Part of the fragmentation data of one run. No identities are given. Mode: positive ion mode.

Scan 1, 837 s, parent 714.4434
ProductMz, int
90.9771, 1000
158.9642, 426
216.8996, 31
226.9516, 389
238.9072, 123
260.8890, 68
306.8944, 239
561.3980, 102

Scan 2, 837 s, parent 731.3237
ProductMz, int
90.9771, 367
106.9512, 67
158.9644, 92
216.9639, 223
226.9509, 41
242.9259, 55
303.3147, 53
543.3859, 173
606.4246, 88
650.6484, 43
663.3351, 1000

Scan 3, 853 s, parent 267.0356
ProductMz, int
73.0474, 940
75.0272, 26
91.0579, 1000
114.0741, 42
209.0117, 23
210.9898, 26
211.0277, 61
223.0267, 25
224.1024, 32
225.0428, 72
227.0224, 116
229.0020, 347
247.0130, 51
248.9897, 53
251.0050, 80
252.9829, 318
265.0197, 238
267.0354, 196

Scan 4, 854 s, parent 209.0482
ProductMz, int
57.0706, 113
111.0668, 347
125.0823, 1000
167.0929, 106
209.0477, 313

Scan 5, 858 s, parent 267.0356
ProductMz, int
59.0317, 32
61.0110, 29
73.0475, 1000
75.0266, 34
91.0579, 888
114.0734, 41
210.9900, 27
211.0273, 50
223.0262, 25
225.0422, 56
227.0226, 109
229.0018, 355
247.0113, 82
248.9902, 46
251.0048, 79
252.9833, 245
265.0200, 211
267.0346, 228

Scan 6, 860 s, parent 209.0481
ProductMz, int
57.0707, 120
111.0669, 383
125.0825, 1000
167.0927, 224
209.0482, 329

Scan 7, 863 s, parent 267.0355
ProductMz, int
73.0474, 1000
91.0578, 980
114.0739, 51
211.0273, 78
223.0260, 30
224.1074, 26
225.0434, 73
227.0224, 118
229.0016, 401
247.0124, 43
248.9892, 52
250.9691, 31
251.0040, 72
252.9832, 280
265.0191, 216
267.0355, 211

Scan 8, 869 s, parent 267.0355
ProductMz, int
61.0117, 27
73.0474, 1000
75.0272, 31
91.0579, 916
114.0741, 47
211.0279, 58
225.0428, 73
227.0220, 129
229.0014, 402
240.9464, 28
247.0118, 64
248.9899, 63
250.9714, 23
251.0049, 88
252.9837, 283
265.0195, 255
267.0350, 223

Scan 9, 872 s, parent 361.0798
ProductMz, int
118.1327, 56
224.0938, 115
270.0817, 71
344.8810, 64
346.0575, 120
361.0791, 1000

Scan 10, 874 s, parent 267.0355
ProductMz, int
57.0705, 24
73.0474, 1000
91.0579, 973
114.0734, 44
192.9826, 33
199.9019, 23
210.9889, 27
211.0271, 71
225.0429, 46
227.0222, 117
229.0017, 359
240.9464, 41
247.0123, 65
248.9897, 58
251.0037, 88
252.9833, 252
265.0201, 202
267.0346, 206

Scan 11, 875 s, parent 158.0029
ProductMz, int
72.0814, 38
78.9976, 143
97.0080, 299
106.9924, 398
113.0598, 30
116.0708, 21
125.0027, 1000
148.0184, 52

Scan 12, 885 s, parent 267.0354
ProductMz, int
61.0111, 25
73.0474, 1000
91.0579, 909
114.0732, 28
192.9825, 27
209.0103, 24
211.0265, 63
223.0273, 24
225.0423, 54
227.0220, 117
229.0016, 383
240.9456, 26
247.0131, 70
248.9890, 49
251.0038, 104
252.9836, 295
265.0200, 216
267.0346, 211

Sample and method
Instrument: Q Exactive HF
Sample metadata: method: LC-MS/MS positive mode, Q Exactive HF; run type: blank
Study: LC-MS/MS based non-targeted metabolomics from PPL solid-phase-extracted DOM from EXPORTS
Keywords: DOM, LC-MS/MS
